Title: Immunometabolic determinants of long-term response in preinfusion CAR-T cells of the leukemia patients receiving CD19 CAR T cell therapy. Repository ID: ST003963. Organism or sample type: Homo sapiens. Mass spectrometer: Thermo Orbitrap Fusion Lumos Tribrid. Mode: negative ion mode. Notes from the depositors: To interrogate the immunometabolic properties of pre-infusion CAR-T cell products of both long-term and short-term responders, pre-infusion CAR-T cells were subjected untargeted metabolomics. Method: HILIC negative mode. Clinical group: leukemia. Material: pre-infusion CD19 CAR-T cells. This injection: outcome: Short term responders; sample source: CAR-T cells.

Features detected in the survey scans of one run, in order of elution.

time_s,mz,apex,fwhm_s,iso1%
52,97.004,2.6e4,19,-
52,341.966,1.3e5,7,-
52,473.306,1.2e5,2,-
52,397.226,8.4e4,7,-
52,311.975,8.0e4,3,-
52,112.990,7.2e4,10,-
52,225.007,6.9e4,3,-
52,228.980,6.8e4,53,-
52,149.010,6.6e4,5,-
52,166.041,5.6e4,2,-
52,583.186,5.4e4,2,-
52,183.103,4.8e4,18,-
52,202.115,4.4e4,6,-
52,197.021,3.4e4,5,-
52,288.976,3.2e4,50,-
52,227.128,3.0e4,37,-
52,180.878,2.5e4,3,-
53,94.981,2.4e5,10,-
53,91.022,2.0e5,3,-
53,297.047,1.4e5,3,-
53,201.682,1.0e5,4,-
53,136.892,9.9e4,4,-
53,459.327,8.8e4,6,34
53,267.090,7.5e4,46,-
53,373.045,7.1e4,3,-
53,213.149,6.4e4,53,-
53,93.001,5.8e4,4,-
53,199.135,4.7e4,53,-
53,235.121,4.4e4,6,-
53,174.955,4.4e4,7,-
53,169.834,3.8e4,6,-
53,201.114,3.3e4,52,-
53,137.027,3.1e4,40,-
53,302.055,2.9e4,3,-
53,157.901,2.7e4,3,-
53,295.085,2.5e4,3,-
53,369.051,2.7e5,2,19
53,215.015,1.0e5,48,-
53,191.108,4.7e4,52,-
53,171.078,4.1e4,53,-
53,144.992,2.6e4,7,-
54,148.907,1.7e5,20,-
54,187.007,1.1e5,9,-
54,288.009,9.1e4,7,-
54,104.025,6.1e4,2,-
54,211.134,5.9e4,3,-
54,154.099,5.2e4,7,-
54,135.895,5.0e4,3,-
54,299.026,3.6e4,5,-
54,352.213,2.9e4,8,-
54,136.999,2.8e4,4,-
54,289.999,2.3e5,261,-
54,241.056,1.9e5,2,-
54,224.028,1.9e5,3,-
54,154.947,1.8e5,7,-
54,91.030,1.7e5,4,-
54,225.025,1.4e5,3,-
54,301.166,1.0e5,2,-
54,173.958,7.8e4,4,-
54,371.065,5.2e4,2,-
54,254.961,4.1e4,5,-
54,166.023,2.7e4,38,-
55,123.902,2.6e5,5,-
55,80.974,1.7e5,2,-
55,445.353,1.3e5,4,-
55,125.900,1.2e5,5,-
55,457.226,8.2e4,7,-
55,72.000,2.9e4,73,-
56,261.126,2.6e5,5,42
56,400.307,2.4e5,4,-
56,385.311,2.0e5,4,-
56,526.260,1.6e5,4,33
56,391.358,1.6e5,4,-
56,353.216,1.4e5,4,-
56,147.947,1.2e5,50,-
56,553.369,1.1e5,3,-
56,387.327,9.2e4,3,-
56,455.268,5.4e4,4,-
56,103.957,4.8e4,36,-
56,201.071,2.5e5,8,-
56,355.264,1.4e5,4,-
56,131.035,1.2e5,20,-
56,431.227,1.1e5,2,-
56,178.291,1.0e5,10,-
56,149.945,9.1e4,6,-
56,304.065,9.1e4,4,-
56,81.297,6.8e4,3,-
56,485.279,5.2e4,3,-
56,127.897,4.7e4,57,-
57,337.184,2.6e5,3,-
57,367.358,2.5e5,5,35
57,295.264,2.4e5,3,-
57,498.229,1.9e5,4,44
57,289.087,1.9e5,4,-
57,372.276,1.6e5,4,-
57,89.814,1.4e5,5,-
57,386.049,1.4e5,3,-
57,641.573,1.3e5,3,-
57,197.028,1.2e5,2,-
57,319.265,1.2e5,3,-
57,77.792,1.1e5,2,-
57,667.534,1.0e5,4,-
57,77.793,9.3e4,4,-
57,199.008,9.3e4,8,-
57,403.195,8.9e4,4,-
57,199.024,8.8e4,4,-
57,239.129,8.3e4,9,-
57,81.296,7.3e4,3,-
57,133.002,6.0e4,5,-
57,173.082,5.8e4,21,-
57,79.957,3.7e4,5,-
57,385.046,2.8e5,4,-
57,80.974,2.8e5,5,-
57,267.233,2.4e5,3,-
57,269.248,1.9e5,4,-
57,184.938,1.5e5,5,-
57,613.542,1.3e5,2,-
57,403.306,9.3e4,4,-
57,195.050,9.2e4,9,-
57,213.015,8.8e4,4,-
57,183.004,8.6e4,12,-
57,428.338,8.1e4,3,-
57,361.260,8.0e4,3,-
57,242.103,7.5e4,11,-
57,74.289,6.4e4,2,-
57,187.060,5.3e4,6,-
57,185.046,4.4e4,5,-
57,71.999,3.8e4,15,-
58,178.293,1.8e5,2,-
58,160.937,1.8e5,6,-
58,273.127,1.8e5,2,-
58,267.118,1.6e5,2,-
58,81.972,1.4e5,6,-
58,388.020,1.2e5,3,-
58,277.217,1.2e5,3,-
58,251.096,9.4e4,3,-
58,361.002,8.1e4,3,-
58,695.566,6.1e4,4,-
58,130.051,3.1e4,5,-
59,299.202,2.7e5,3,-
59,118.927,2.3e5,8,-
59,246.113,1.9e5,5,-
59,305.215,1.8e5,5,-
59,321.174,1.4e5,2,-
59,413.197,1.3e5,5,-
59,236.096,7.3e4,2,-
59,180.034,5.3e4,6,-
59,88.988,4.0e4,8,-
59,72.009,3.7e4,19,-
59,653.302,1.0e5,5,-
60,126.020,1.9e5,6,-
60,290.969,1.7e5,3,-
60,341.179,1.3e5,3,-
60,225.062,1.1e5,3,-
60,239.094,9.7e4,5,-
60,152.035,8.9e4,6,-
60,283.228,7.4e4,2,-
60,158.943,5.5e4,5,-
60,149.010,4.8e4,2,-
60,168.030,4.4e4,21,-
60,166.041,4.2e4,2,-
60,429.195,2.3e5,6,-
60,249.153,1.9e5,2,-
60,202.472,1.6e5,5,-
60,295.228,1.6e5,2,-
60,106.041,1.2e5,2,-
60,196.025,9.9e4,4,-
60,151.040,9.2e4,5,-
60,255.197,8.2e4,3,-
60,162.903,8.1e4,4,-
60,319.229,7.3e4,5,-
60,299.946,3.8e4,2,-
61,134.895,2.7e5,3,-
61,213.149,1.8e5,3,-
61,160.938,1.7e5,2,-
61,144.045,1.3e5,2,-
61,241.144,1.3e5,3,-
61,225.025,1.2e5,2,-
61,92.025,1.1e5,16,-
61,271.191,1.0e5,3,-
61,311.223,1.0e5,3,-
61,241.180,7.8e4,3,-
61,227.165,7.3e4,3,-
61,215.129,7.2e4,4,-
61,327.254,7.0e4,2,-
61,149.061,5.3e4,5,-
61,195.103,4.7e4,5,-
61,165.056,4.6e4,4,-
61,185.046,4.2e4,20,-
61,208.984,4.1e4,21,-
61,199.062,3.9e4,4,-
61,199.171,3.8e4,14,-
61,179.071,3.5e4,5,-
61,139.040,3.3e4,16,-
61,93.035,2.6e4,7,-
61,143.071,2.8e5,16,-
61,243.160,2.4e5,3,-
61,220.147,2.4e5,2,-
61,309.171,2.1e5,3,-
61,157.087,2.0e5,14,-
